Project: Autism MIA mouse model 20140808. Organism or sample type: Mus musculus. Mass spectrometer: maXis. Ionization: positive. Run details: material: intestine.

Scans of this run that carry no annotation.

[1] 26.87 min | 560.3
<masses>560.3 558.2 412.8 434.8 515.0 499.3 498.5 504.3 372.8 556.9 507.5 534.0 556.3 390.1 451.8 499.8 467.6 480.3 129.0 213.6 508.8 419.3 509.7 205.0 493.0 337.2 384.2 493.3 560.3 524.3 437.4 558.3 449.2 510.9 503.2 543.3</masses>
<heights>100 61 49 43 41 40 39 35 33 33 31 31 31 30 30 30 30 30 29 29 28 27 25 24 24 24 24 23 23 22 20 19 18 16 15 11</heights>

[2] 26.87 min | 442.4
<masses>442.4 388.8 291.9 155.1 218.1 393.4 317.2 392.8 380.3 430.8 399.1 201.7 95.3 411.5 423.4 397.3 432.1 402.7 431.6 321.2 394.7 396.8 208.0 253.0 332.2 402.8 201.6 235.2 363.9 315.2 366.9 273.9 295.2 339.2 402.1 406.2</masses>
<heights>100 45 42 40 40 39 37 37 37 37 36 35 35 34 34 33 33 32 32 30 30 30 29 29 29 28 26 26 26 24 24 24 23 23 23 23</heights>

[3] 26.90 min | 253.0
<masses>253.0 216.9 198.9 235.9 191.1 168.9 234.9 176.9 78.1 150.1 151.1 131.3 218.0 248.9 123.1 221.9 161.6 167.8 210.5 147.0 231.0 200.9 212.9 216.7 95.9 220.5 158.9 159.1 207.0 230.9 227.9 239.9 238.1 250.2 207.0 164.0</masses>
<heights>100 57 46 46 45 39 38 37 36 35 35 34 34 34 34 34 33 33 33 32 32 30 30 30 30 29 28 28 28 28 26 26 25 25 23 21</heights>

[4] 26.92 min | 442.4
<masses>442.3 420.5 411.5 418.0 406.4 306.1 376.6 408.5 353.6 198.1 300.1 367.3 329.9 364.6 138.1 232.4 397.3 282.4 304.9 287.2 438.2 369.5 397.6 272.0 133.1 432.1 109.1 297.6 337.9 369.9 68.2 177.1 214.1 368.9 396.6 419.0</masses>
<heights>100 44 41 40 39 36 35 34 33 32 32 32 31 31 30 30 30 30 30 29 29 29 28 27 27 26 26 26 26 25 24 24 24 24 24 24</heights>

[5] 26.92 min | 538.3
<masses>538.3 498.5 413.3 507.5 191.1 478.3 528.5 102.9 174.1 520.2 484.2 505.5 435.8 520.3 522.3 383.2 441.8 463.5 508.0 515.2 519.0 148.0 208.1 285.0 480.5 490.0 504.3 507.0 374.8 461.5 507.6 320.5 413.3 519.0 410.8 510.0</masses>
<heights>100 69 45 34 27 25 25 24 23 23 23 22 21 21 21 20 20 20 20 20 20 20 20 20 20 20 20 20 19 19 19 18 18 18 18 18</heights>

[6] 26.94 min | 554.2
<masses>554.3 536.2 511.3 554.1 487.1 506.8 554.3 510.5 512.0 533.2 55.0 372.4 485.1 439.1 482.0 513.8 486.0 534.2 451.3 77.4 255.1 263.1 388.9 549.5 251.1 517.3 537.2 542.4 142.9 352.0 363.2 459.8 501.2 528.8 405.7 530.8</masses>
<heights>100 32 24 23 22 22 21 20 20 19 19 19 19 19 19 18 17 17 17 16 16 16 16 16 16 15 15 15 15 15 15 15 15 15 15 15</heights>

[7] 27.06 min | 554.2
<masses>554.2 507.5 472.8 444.4 479.0 538.0 442.2 552.2 344.7 122.7 507.3 510.0 537.0 507.5 225.2 367.0 409.6 518.2 357.2 363.1 542.5 429.4 472.6 143.1 495.0 518.2 201.2 319.1 427.2 486.8 517.3 544.9 229.0 378.9 538.0 234.0</masses>
<heights>100 39 38 36 35 35 34 34 33 33 33 31 31 30 29 28 28 28 28 28 28 27 27 26 26 26 26 26 26 26 26 26 25 25 25 24</heights>

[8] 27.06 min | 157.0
<masses>134.0 125.5 116.0 134.5 125.0 125.0 134.9 107.0 143.0 157.1 89.0 152.9 90.6 108.5 110.0 58.5 107.2 154.9 139.0</masses>
<heights>100 57 55 50 49 48 46 42 41 41 36 31 28 27 27 18 13 11 5</heights>

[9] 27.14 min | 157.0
<masses>134.0 125.0 107.0 143.0 144.5 98.0 110.0 135.0 157.0 52.0 134.5 117.0 145.0 116.0 107.0 144.0 122.0 58.4 143.2 134.1 134.1 60.0</masses>
<heights>100 54 40 36 36 35 34 33 31 30 30 26 26 24 22 22 21 18 17 14 11 11</heights>

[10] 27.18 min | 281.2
<masses>281.2 214.4 244.5 174.6 196.4 185.9 46.8 164.1 127.0 236.0 258.9 261.4 262.1 279.1 48.3 136.9 57.2 116.0 210.9 220.9 215.9 230.9 191.2 239.9 185.4 223.8 252.4 224.9 171.1 270.9 100.0 234.0 266.3 182.9 189.1 215.0</masses>
<heights>100 29 26 25 25 23 21 21 20 20 20 20 20 20 20 20 19 19 19 19 18 18 18 18 18 18 18 17 17 16 16 16 16 15 15 15</heights>

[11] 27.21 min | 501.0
<masses>464.3 465.3 208.1 257.2 464.4 215.2 201.2 402.2 285.1 370.9 427.8 211.3 439.3 465.8 157.1 448.8 161.2 339.3 161.1 227.0 404.8 449.9 126.0 213.2 218.8 159.1 309.0 328.2 394.5 444.8 482.3 499.4 162.1 189.2 315.2 419.2</masses>
<heights>100 75 56 53 40 39 39 39 38 37 36 34 34 34 32 32 32 32 31 31 30 30 30 30 30 29 29 29 29 29 28 28 28 28 28 28</heights>

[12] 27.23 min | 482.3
<masses>464.3 213.3 475.0 208.1 416.4 126.0 274.1 128.1 269.6 465.3 339.3 209.1 392.7 481.9 415.2 243.9 469.2 387.8 480.7 294.9 450.3 370.1 463.1 469.5 324.1 379.8 466.2 313.3 404.8 441.2 402.2 479.2 457.8 463.3 340.3 406.2</masses>
<heights>100 62 51 50 50 50 50 49 47 47 45 44 44 40 39 38 38 36 35 34 34 33 33 32 30 29 29 28 28 28 28 27 26 26 21 21</heights>

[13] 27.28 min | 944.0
<masses>944.0 669.5 164.1 944.1 258.1 903.6 515.2 858.7 835.3 908.7 751.5 828.6 690.3 925.7 824.6 475.9 772.8 765.1 59.3 250.0</masses>
<heights>100 36 34 34 32 31 30 29 26 26 26 26 24 20 20 15 15 12 7 4</heights>

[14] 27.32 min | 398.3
<masses>398.3 319.0 324.2 358.9 330.1 372.8 385.1 280.1 363.0 241.1 379.3 242.9 379.9 351.9 356.3 243.1 299.5 312.1 164.7 310.9 158.0 378.6 242.0 271.1 288.9 363.6 268.9 291.4 300.4 339.2 372.9 158.1 255.1 260.9 266.3 304.9</masses>
<heights>100 36 35 33 31 30 28 28 28 27 27 26 26 26 26 25 25 25 25 25 24 24 24 24 24 24 23 23 23 23 23 23 23 23 23 23</heights>

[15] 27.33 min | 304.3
<masses>304.3 245.9 253.9 299.9 261.4 252.1 116.5 147.1 298.9 159.0 285.1 247.1 181.4 122.9 224.6 252.6 238.1 263.9 260.9 288.2 292.7 149.7 212.2 272.4 281.9 111.0 265.6 200.1 273.9 171.1 300.0 268.0 234.5 236.9 299.1 295.7</masses>
<heights>100 44 38 38 36 35 31 30 29 26 25 24 24 23 23 23 22 22 22 22 20 20 20 20 20 19 19 18 18 17 17 17 16 16 16 15</heights>

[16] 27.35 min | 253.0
<masses>234.9 198.9 216.9 212.9 86.4 253.0 167.0 192.0 223.5 219.9 229.4 219.4 213.9 140.9 222.4 250.9 250.0 185.4 241.4 208.9 217.9 237.7 246.9 129.0 153.1 180.0 243.6 251.2 203.9 235.9 63.8 195.9 252.6 253.0 199.9 232.9</masses>
<heights>100 78 74 56 48 47 47 46 46 45 44 42 40 39 39 39 38 36 35 34 33 33 32 32 32 32 32 31 30 30 29 29 26 26 26 26</heights>

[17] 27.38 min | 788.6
<masses>184.1 350.3 710.8 748.7 769.0 770.6 786.4 164.0 641.6 206.3 677.3 744.8 85.0 784.4 788.6 642.4 595.5 707.2 529.4 743.6 788.4 662.3 786.6 292.1 605.0 337.1 704.6 785.6 784.6 558.9 748.9 52.8 608.3 424.9</masses>
<heights>100 41 38 35 34 34 32 31 30 30 29 29 28 27 27 26 26 26 25 25 24 22 22 21 21 20 18 18 17 15 14 12 10 5</heights>

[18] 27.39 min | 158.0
<masses>134.0 143.0 134.9 112.5 98.5 135.0 116.0 125.0 118.0 116.0 126.0 118.0 152.9 144.5 107.5 125.0 125.5 152.9 90.1 147.0 111.7 121.0 107.0 143.0 117.9 117.0 53.2 125.0 111.0 120.9 139.0 143.1 156.0 118.6 134.5</masses>
<heights>100 43 35 33 32 31 28 26 26 25 25 25 24 23 23 23 23 23 21 21 20 18 18 18 17 17 16 15 15 13 11 9 8 8 6</heights>

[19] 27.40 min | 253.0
<masses>216.9 253.0 235.0 231.4 218.2 218.9 203.6 214.0 238.0 138.5 183.9 237.2 239.9 112.9 177.9 232.4 201.0 133.9 213.4 177.0 221.1 175.0 198.9 141.6 253.1 164.1 68.0 172.9 218.0 221.9 252.9 211.0 237.0 91.9 195.1 224.4</masses>
<heights>100 89 75 51 47 47 47 47 46 45 45 45 44 43 43 41 41 40 40 39 39 38 38 37 37 36 35 34 34 34 34 32 32 31 31 30</heights>

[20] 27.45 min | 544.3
<masses>498.5 507.5 499.0 449.1 426.9 498.5 326.6 259.1 438.2 480.5 297.3 360.9 428.8 519.0 498.6 411.9 450.7 451.5 353.9 441.5 516.5 526.8 193.2 267.2 392.8 497.8 508.0 131.0 430.3 489.5 543.9 395.5 442.5 362.0 534.9 544.3</masses>
<heights>100 66 46 27 26 26 25 25 24 24 23 23 23 23 23 22 22 22 22 22 22 22 21 21 21 21 21 21 21 21 21 20 20 20 20 20</heights>

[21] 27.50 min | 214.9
<masses>164.9 212.0 146.1 210.0 146.7 64.6 172.5 175.0 137.1 201.0 175.0 138.0 184.1 180.6 194.5 134.5 164.5 163.0 213.1 171.5 215.1 88.5 165.0 174.9 205.7 192.9 203.1 212.6 187.5 126.0 176.9 83.2 137.1 144.0 187.1 204.0</masses>
<heights>100 69 57 54 52 51 51 51 50 50 48 47 47 45 45 44 44 44 44 43 43 41 40 40 39 38 38 38 37 36 35 33 33 33 31 31</heights>

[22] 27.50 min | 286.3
<masses>268.3 237.9 113.1 260.9 76.9 236.1 251.9 103.1 254.2 228.6 275.0 234.9 253.4 270.9 236.0 286.3 188.1 270.3 167.0 267.1 268.6 286.3 204.9 232.9 256.2 257.2 257.2 156.7 158.9 126.9 262.0 268.9 210.0 166.4 269.3 210.7</masses>
<heights>100 28 27 24 23 23 23 23 23 22 22 20 19 19 19 19 18 18 17 17 17 17 17 17 17 17 17 15 15 13 13 13 12 11 11 10</heights>

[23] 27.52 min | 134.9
<masses>119.5 132.1 135.0 134.9 125.0 110.2 87.5 102.7</masses>
<heights>100 98 86 81 78 64 62 59</heights>

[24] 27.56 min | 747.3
<masses>747.3 461.2 228.1 241.1 462.2 462.2 278.3 64.3 443.2 584.7 651.7 237.1 745.5 559.3 299.2 640.8 700.0 722.8 605.6 634.7 293.4 537.0 712.0 539.2 651.3 573.7 301.2 444.2 747.4 522.2 700.2 732.7 705.8 537.0 727.3 321.1</masses>
<heights>100 97 46 45 45 44 43 40 37 35 34 34 34 30 29 29 29 29 28 27 26 26 26 24 23 22 21 21 21 20 20 20 18 18 18 17</heights>

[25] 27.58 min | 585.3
<masses>585.3 519.3 449.2 515.2 488.8 286.6 537.0 406.3 271.1 285.2 283.1 299.1 183.2 514.8 549.2 460.8 497.2 540.8 273.1 509.3 520.8 567.5 580.2 168.1 468.3 301.0 362.2 583.2 67.1 499.4 534.2 571.1 114.2 447.3 462.2 486.2</masses>
<heights>100 55 55 50 49 45 44 42 41 41 40 39 38 38 38 35 35 35 35 34 34 34 34 33 33 32 32 31 29 29 29 29 28 28 27 27</heights>

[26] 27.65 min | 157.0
<masses>143.0 134.0 116.0 144.0 134.5 116.9 135.9 152.0 125.0 98.0 143.5 107.5 107.0 135.6 134.9 135.0 55.0 113.8 119.0 116.0 143.1 117.0 126.0</masses>
<heights>100 79 73 62 49 40 37 37 37 36 34 32 30 30 30 27 24 24 24 18 12 8 7</heights>

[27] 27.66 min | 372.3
<masses>372.3 270.4 354.9 356.3 350.1 129.1 362.4 115.1 292.9 322.4 330.9 353.6 119.1 345.9 352.9 270.3 370.3 226.1 276.9 348.1 284.1 336.9 338.9 357.0 346.9 335.1 265.9 372.3 213.2 287.1 356.9 370.6 215.5 318.9 349.0 357.9</masses>
<heights>100 43 42 35 35 34 32 32 30 29 29 28 28 28 28 27 27 26 25 25 24 24 23 23 23 22 22 20 20 20 20 19 17 17 17 16</heights>

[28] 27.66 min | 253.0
<masses>234.9 237.0 199.4 216.9 99.8 219.1 230.9 221.9 204.4 253.0 217.0 213.9 164.9 194.9 214.9 252.9 165.1 232.9 198.9 251.1 158.9 193.0 121.0 123.1 223.9 171.1 236.0 212.0 155.1 218.9 238.0 168.9 248.1 198.9 197.1 253.0</masses>
<heights>100 63 52 51 48 48 45 41 40 39 38 36 35 35 35 35 34 34 33 33 33 33 32 32 31 30 30 29 28 28 28 26 26 25 23 23</heights>

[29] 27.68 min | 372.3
<masses>372.3 129.1 372.3 354.9 331.6 337.4 357.2 212.7 348.4 332.5 270.3 336.9 287.1 269.3 69.8 332.9 199.1 346.2 360.3 128.0 133.4 342.9 77.2 240.9 110.9 261.0 268.9 286.1 300.1 327.8 352.9 125.3 320.6 135.0 355.3 81.5</masses>
<heights>100 66 56 50 37 36 36 35 35 33 32 30 29 28 28 27 26 26 25 24 24 24 23 23 23 23 22 22 21 21 21 21 20 19 19 19</heights>

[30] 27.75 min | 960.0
<masses>960.0 332.1 591.9 905.7 763.7 277.1 514.2 912.4 482.2 892.2 839.6 115.0 645.2 654.8 550.3 958.1 960.1 629.8 820.1 939.5 367.6 663.8 887.1 958.0 625.6 864.1 843.6 900.7 860.1 857.9 865.7 949.4 376.7 960.3 859.6 877.1</masses>
<heights>100 85 66 55 47 43 42 41 38 37 35 34 34 34 32 32 32 29 29 28 28 27 27 25 23 23 22 20 19 18 18 18 17 17 16 14</heights>

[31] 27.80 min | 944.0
<masses>944.0 817.6 693.6 786.1 653.2 939.6 904.4 944.1 755.0 846.7 898.3 643.3 655.3 845.6 627.7 927.6 901.1 939.9 95.7 893.5</masses>
<heights>100 41 39 33 31 31 26 25 24 23 21 21 19 17 16 16 14 11 4 4</heights>

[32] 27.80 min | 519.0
<masses>507.5 498.5 414.0 301.2 447.9 458.5 447.9 331.0 428.6 462.3 337.3 462.6 470.7 519.4 352.4 517.4 508.5 368.9 105.9 394.8 412.1 363.8 193.0 481.4 360.0 148.0 498.4 356.2 464.8 503.5 456.8 245.2 339.3 452.7 472.8 494.0</masses>
<heights>100 76 46 45 45 44 42 41 41 41 40 39 39 38 36 35 34 33 32 32 32 31 29 28 27 26 26 25 25 25 24 23 23 22 22 22</heights>

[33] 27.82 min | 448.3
<masses>448.3 240.1 47.1 258.2 355.1 424.6 353.0 445.8 401.2 420.1 339.2 343.9 389.0 426.2 96.9 137.1 182.5 185.1 332.9 358.1 71.4 105.1 330.4 325.9 445.3 145.1 232.9 383.2 407.6 417.9 144.1 312.0 406.3 412.6 199.2 259.0</masses>
<heights>100 22 22 21 20 19 18 18 17 17 17 17 17 17 16 16 16 16 16 16 16 16 16 15 15 15 15 15 15 15 15 14 14 14 14 14</heights>

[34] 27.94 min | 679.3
<masses>503.3 679.3 273.6 672.3 271.1 313.1 611.2 679.4 263.1 645.7 384.1 582.7 677.4 556.8 503.4 612.8 385.6 596.2 474.9 504.9 632.7 586.3 588.3 390.0 468.3 476.2 532.1 317.3 605.7 341.3 443.9 677.5 343.1 504.3 609.3 662.0</masses>
<heights>100 50 36 32 30 30 29 29 29 29 28 28 28 27 27 26 25 24 23 23 23 22 22 21 21 21 21 20 20 19 19 19 18 18 18 18</heights>

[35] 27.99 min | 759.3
<masses>583.3 759.3 454.2 584.2 651.4 297.1 472.7 649.8 179.0 507.7 158.5 358.1 661.2 184.1 495.8 658.8 405.2 759.4 691.1 475.2 738.8 473.1 671.3 710.9 183.0 199.1 367.0 759.6 604.3 747.4 757.3 298.1 753.0 107.1 558.7 204.1</masses>
<heights>100 81 47 42 42 41 41 39 38 37 36 36 36 35 35 35 35 34 32 31 30 29 29 29 28 27 27 27 26 26 26 25 24 22 22 21</heights>

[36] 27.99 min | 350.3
<masses>260.1 300.9 251.1 173.0 252.7 99.0 176.1 270.9 298.1 321.1 257.1 338.4 249.1 158.1 320.9 260.6 302.8 186.0 156.1 176.1 220.9 230.9 315.7 284.9 333.5 215.2 350.3 325.2 238.1 213.1 335.2 282.9 302.9 347.7 130.1 186.9</masses>
<heights>100 95 69 60 57 51 49 49 49 49 48 48 46 43 42 40 40 39 38 38 38 38 38 37 37 35 35 35 33 32 31 30 30 30 27 27</heights>

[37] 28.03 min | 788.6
<masses>184.1 788.6 788.9 668.2 525.6 551.1 740.5 398.6 692.1 486.2 672.7 773.2 561.4 185.1 524.5 678.2 788.5 768.7 717.9 656.3 344.1 698.2 788.7 282.2 385.5 732.8 761.8 699.7 698.7 586.3 776.3 704.8 565.2 728.7</masses>
<heights>100 59 47 43 41 41 41 38 37 36 35 35 34 33 33 32 32 31 30 28 28 27 27 26 26 26 23 21 20 17 17 16 14 12</heights>

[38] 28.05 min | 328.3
<masses>310.3 288.0 290.4 323.9 307.1 321.2 298.1 311.3 308.9 284.9 220.6 267.1 291.4 59.1 282.9 248.9 285.3 129.9 206.9 237.9 248.9 285.3 324.2 114.1 226.9 263.9 283.1 292.8 312.3 280.3 310.4 285.0 126.5 311.4 328.3 264.9</masses>
<heights>100 33 30 29 28 27 27 27 26 25 24 24 24 23 23 22 22 21 21 21 21 21 21 20 20 20 19 18 18 18 17 17 16 16 15 14</heights>

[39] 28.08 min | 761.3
<masses>299.1 475.2 476.2 583.2 300.1 184.1 584.3 385.3 124.1 761.3 184.1 585.3 98.1 512.2 182.9 299.1 580.2 474.0 630.7 289.5 288.1 759.8 208.7 749.2 675.2 759.4 171.0 325.3 695.4 759.3 284.1 175.1 241.1 227.4 301.1 606.3</masses>
<heights>100 47 26 19 17 16 11 9 9 9 8 8 7 7 7 7 7 7 7 6 6 6 6 6 6 6 6 6 6 6 6 6 5 5 5 5</heights>

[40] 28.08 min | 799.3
<masses>641.2 355.1 309.1 534.8 642.2 736.0 624.2 692.9 361.1 751.2 713.9 724.1 136.0 356.1 623.2 643.3 356.1 653.7 664.7 724.1 344.1 734.3 796.0 420.2 609.4 737.2 748.8 361.1 729.8 795.9 338.1 623.2 654.1 623.8 644.2 315.2</masses>
<heights>100 82 58 56 55 50 49 48 43 43 40 40 38 38 38 38 37 37 37 37 36 36 36 35 32 32 32 31 31 31 30 29 27 26 26 25</heights>
